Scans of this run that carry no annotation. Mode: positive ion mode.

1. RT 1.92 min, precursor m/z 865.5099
[123.1096,2%],[347.1613,1%],[449.0249,1%]
[451.1681,1%],[452.1667,1%],[498.2615,1%]
[532.3372,1%],[610.0390,1%],[732.9517,1%]
[748.4712,1%],[823.1039,1%],[848.0704,2%]
[848.4994,1%],[865.5168,100%]

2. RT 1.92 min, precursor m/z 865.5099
[305.2188,1%],[362.2380,1%],[372.0189,2%]
[423.1914,2%],[481.1246,2%],[492.3059,2%]
[512.2684,1%],[526.2852,1%],[589.3655,2%]
[591.3027,1%],[600.1724,1%],[603.3534,1%]
[618.3551,1%],[626.3129,1%],[627.3148,1%]
[655.3037,1%],[672.4243,1%],[688.4293,2%]
[690.4500,1%],[712.9899,2%],[716.4117,1%]
[745.4949,2%],[847.5218,1%],[848.4913,3%]
[849.5162,1%],[861.1082,1%],[861.7508,1%]
[865.5142,100%]

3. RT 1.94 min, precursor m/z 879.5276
[410.1768,1%],[451.1681,2%],[748.4741,1%]
[749.2267,1%],[754.3972,1%],[839.3660,1%]
[875.5573,1%],[879.5320,100%]

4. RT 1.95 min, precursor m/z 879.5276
[90.9758,2%],[279.2021,1%],[305.2206,1%]
[399.2073,2%],[401.1998,1%],[409.1499,1%]
[413.2082,1%],[413.2316,1%],[476.2810,1%]
[503.3299,1%],[512.2745,1%],[526.3280,1%]
[542.2279,1%],[572.3294,1%],[589.3550,1%]
[654.3565,1%],[664.3337,1%],[667.1503,1%]
[678.3639,1%],[702.4694,2%],[730.4479,1%]
[824.7202,1%],[861.5158,1%],[862.5241,1%]
[863.5098,2%],[864.4900,1%],[864.5412,1%]
[879.5350,100%]

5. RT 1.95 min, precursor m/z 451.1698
[89.0477,7%],[172.9705,1%],[202.8504,4%]
[242.2841,1%],[255.0590,2%],[259.1673,2%]
[342.9956,1%],[360.2413,3%],[367.8628,1%]
[373.2726,2%],[395.1624,1%],[433.2881,1%]
[434.1972,1%],[435.3346,1%],[451.1723,100%]

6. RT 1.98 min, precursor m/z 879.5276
[299.9575,1%],[377.1918,1%],[804.0839,2%]
[876.0150,1%],[879.5289,100%]

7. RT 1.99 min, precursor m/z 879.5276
[453.1949,1%],[455.1861,1%],[475.3124,1%]
[498.2493,1%],[637.3389,1%],[750.8812,1%]
[862.5192,2%],[863.5031,1%],[879.5281,100%]

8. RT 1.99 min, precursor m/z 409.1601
[83.0055,5%],[111.0402,5%],[131.1158,9%]
[171.1331,3%],[191.1410,6%],[292.1725,3%]
[311.0847,6%],[363.1694,7%],[368.3205,2%]
[391.2355,3%],[409.1549,100%]

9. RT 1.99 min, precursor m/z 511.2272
[71.0437,4%],[85.0162,8%],[169.0361,2%]
[171.0565,4%],[173.0786,8%],[176.9176,3%]
[183.0478,2%],[186.1326,5%],[215.0448,3%]
[261.1245,3%],[321.1727,5%],[338.3813,2%]
[375.0334,1%],[377.1478,29%],[378.1650,15%]
[398.2170,4%],[417.1341,1%],[425.2556,3%]
[466.1588,5%],[482.2397,2%],[493.4611,5%]
[511.2217,100%]

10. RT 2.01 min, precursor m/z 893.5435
[413.2106,1%],[893.5484,100%]

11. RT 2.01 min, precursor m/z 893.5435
[247.0996,1%],[466.2916,1%],[493.2279,1%]
[500.1841,1%],[876.5276,1%],[893.5466,100%]

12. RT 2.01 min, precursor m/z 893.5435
[264.0388,1%],[362.2383,1%],[389.1895,1%]
[399.1966,1%],[413.2072,1%],[475.3075,1%]
[512.2815,1%],[526.3030,2%],[603.4041,1%]
[631.3709,1%],[632.3665,1%],[702.4297,1%]
[716.4669,2%],[777.4550,1%],[875.5354,1%]
[875.5695,1%],[876.5344,2%],[877.5227,1%]
[879.5239,1%],[888.9296,1%],[893.5498,100%]

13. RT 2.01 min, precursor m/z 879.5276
[147.1778,1%],[764.4185,1%],[879.5314,100%]

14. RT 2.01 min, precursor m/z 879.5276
[362.2304,1%],[403.7227,2%],[414.2325,1%]
[483.9917,1%],[705.0891,1%],[761.4865,11%]
[762.4824,4%],[834.3039,1%],[852.2434,1%]
[852.6163,1%],[862.4849,1%],[873.6369,1%]
[879.5314,100%]

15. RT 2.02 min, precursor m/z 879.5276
[151.0541,1%],[152.0247,1%],[347.2999,1%]
[348.2138,1%],[362.2318,3%],[365.1847,1%]
[390.2276,2%],[413.2065,2%],[435.2006,1%]
[475.3348,2%],[476.9967,1%],[492.2959,1%]
[513.2983,1%],[604.3810,1%],[616.6835,1%]
[685.4249,1%],[702.4331,2%],[702.4704,2%]
[749.4153,1%],[760.2535,1%],[760.4355,2%]
[761.4825,16%],[762.4882,8%],[762.5646,1%]
[763.3473,2%],[763.4903,2%],[862.5106,1%]
[879.5291,100%]

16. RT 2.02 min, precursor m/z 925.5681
[179.0371,1%],[858.5024,1%],[893.5419,2%]
[894.5430,1%],[907.5612,1%],[921.0490,1%]
[925.5740,100%]

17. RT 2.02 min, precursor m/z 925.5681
[92.9980,1%],[364.2278,1%],[464.2734,1%]
[512.2967,1%],[513.8646,1%],[526.2976,1%]
[617.3965,1%],[772.8922,1%],[773.4587,1%]
[778.4275,1%],[893.5590,3%],[894.5527,1%]
[907.5645,2%],[908.5671,1%],[925.5718,100%]

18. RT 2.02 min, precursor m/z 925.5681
[294.1956,1%],[355.1514,2%],[364.1829,1%]
[375.1977,3%],[431.2289,1%],[475.3304,2%]
[522.2621,1%],[560.8616,1%],[603.3688,2%]
[648.2896,1%],[716.4431,1%],[716.4865,1%]
[731.1449,1%],[744.4529,1%],[877.5079,1%]
[893.5495,26%],[894.5537,15%],[894.9671,1%]
[895.5414,6%],[895.5785,3%],[896.5538,1%]
[907.4675,1%],[907.5524,6%],[908.5553,4%]
[908.6175,1%],[909.5644,3%],[925.5718,100%]

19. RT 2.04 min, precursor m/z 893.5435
[520.3423,1%],[526.2933,1%],[623.3134,1%]
[881.1771,1%],[893.5474,100%]

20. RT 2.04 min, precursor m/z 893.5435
[573.3841,1%],[850.1736,1%],[889.7319,1%]
[889.7939,1%],[893.5451,100%]

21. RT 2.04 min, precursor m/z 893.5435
[221.1134,4%],[247.1080,1%],[347.2379,1%]
[362.2314,1%],[458.2867,1%],[475.3286,2%]
[502.3343,1%],[603.3756,1%],[612.3533,2%]
[617.3964,1%],[664.3328,1%],[666.3123,1%]
[688.3867,1%],[716.4855,1%],[744.4459,1%]
[793.1512,1%],[801.3713,1%],[834.4926,1%]
[859.4875,1%],[865.5308,1%],[875.5316,1%]
[876.5031,2%],[877.5518,1%],[888.0515,1%]
[888.6183,1%],[888.7742,1%],[891.7564,1%]
[893.5496,100%]

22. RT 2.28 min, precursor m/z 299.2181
[119.0863,7%],[197.0987,3%],[256.2614,6%]
[299.2186,100%]

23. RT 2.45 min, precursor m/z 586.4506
[71.0782,23%],[73.0580,31%],[85.0944,37%]
[89.0536,71%],[90.0551,13%],[97.0949,31%]
[133.0785,89%],[134.0843,48%],[135.0860,20%]
[177.1059,84%],[178.1086,13%],[199.2046,16%]
[221.1258,25%],[222.1326,14%],[243.2258,71%]
[265.1557,10%],[283.1615,6%],[287.2596,9%]
[288.2556,13%],[364.1056,9%],[371.2218,15%]
[385.1593,6%],[415.2494,11%],[416.2442,21%]
[569.4329,100%],[570.4203,34%],[571.4155,7%]
[586.4419,60%]

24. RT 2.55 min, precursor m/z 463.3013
[67.0019,16%],[68.0097,36%],[73.0546,27%]
[95.0349,26%],[96.0368,24%],[98.0181,25%]
[111.0276,86%],[112.0331,43%],[127.0221,51%]
[128.0258,17%],[155.0632,7%],[156.0616,52%]
[186.0719,35%],[187.0755,4%],[199.0831,30%]
[200.0835,16%],[215.0810,6%],[216.0744,12%]
[243.0996,4%],[324.2455,26%],[337.1480,100%]
[377.1777,51%],[391.1877,23%],[392.1942,10%]
[405.2074,14%],[419.2206,19%]

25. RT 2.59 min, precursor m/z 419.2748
[55.0452,70%],[68.0122,69%],[82.9963,100%]
[111.0268,68%],[112.0400,46%],[142.0457,44%]
[155.0526,35%]

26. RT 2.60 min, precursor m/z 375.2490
[57.0588,100%],[58.0607,38%],[81.0419,30%]
[85.0888,20%],[86.0871,11%],[89.0489,49%]
[125.0534,20%],[193.0519,48%],[208.1253,19%]
[209.1237,4%],[275.1637,20%]

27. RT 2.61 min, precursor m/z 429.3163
[83.0028,20%],[85.0942,7%],[429.3116,100%]

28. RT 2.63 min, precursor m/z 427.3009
[89.0584,8%],[155.0224,1%],[163.1165,1%]
[165.0859,2%],[209.1104,1%],[271.1551,3%]
[272.1489,3%],[281.1649,3%],[413.3033,1%]
[427.2993,100%]

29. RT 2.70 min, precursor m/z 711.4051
[73.0633,1%],[149.0610,1%],[168.1038,1%]
[314.1888,1%],[318.1673,1%],[333.1646,2%]
[366.7874,1%],[371.2183,1%],[377.2300,1%]
[401.2230,1%],[403.2284,1%],[433.2233,1%]
[611.3151,4%],[612.3152,2%],[629.3239,1%]
[655.3430,3%],[656.3369,1%],[707.1765,1%]
[711.4124,100%]

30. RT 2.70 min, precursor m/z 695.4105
[325.1936,5%],[369.8597,1%],[520.7693,2%]
[692.4371,9%],[693.0140,1%],[695.4149,100%]

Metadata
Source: Antarctic bacteria
Instrument: Agilent QTOF
Study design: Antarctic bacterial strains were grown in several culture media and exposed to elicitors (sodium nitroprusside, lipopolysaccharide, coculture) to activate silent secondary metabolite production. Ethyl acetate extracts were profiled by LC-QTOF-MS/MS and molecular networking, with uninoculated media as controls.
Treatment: sodium nitroprusside (SNP)
Project: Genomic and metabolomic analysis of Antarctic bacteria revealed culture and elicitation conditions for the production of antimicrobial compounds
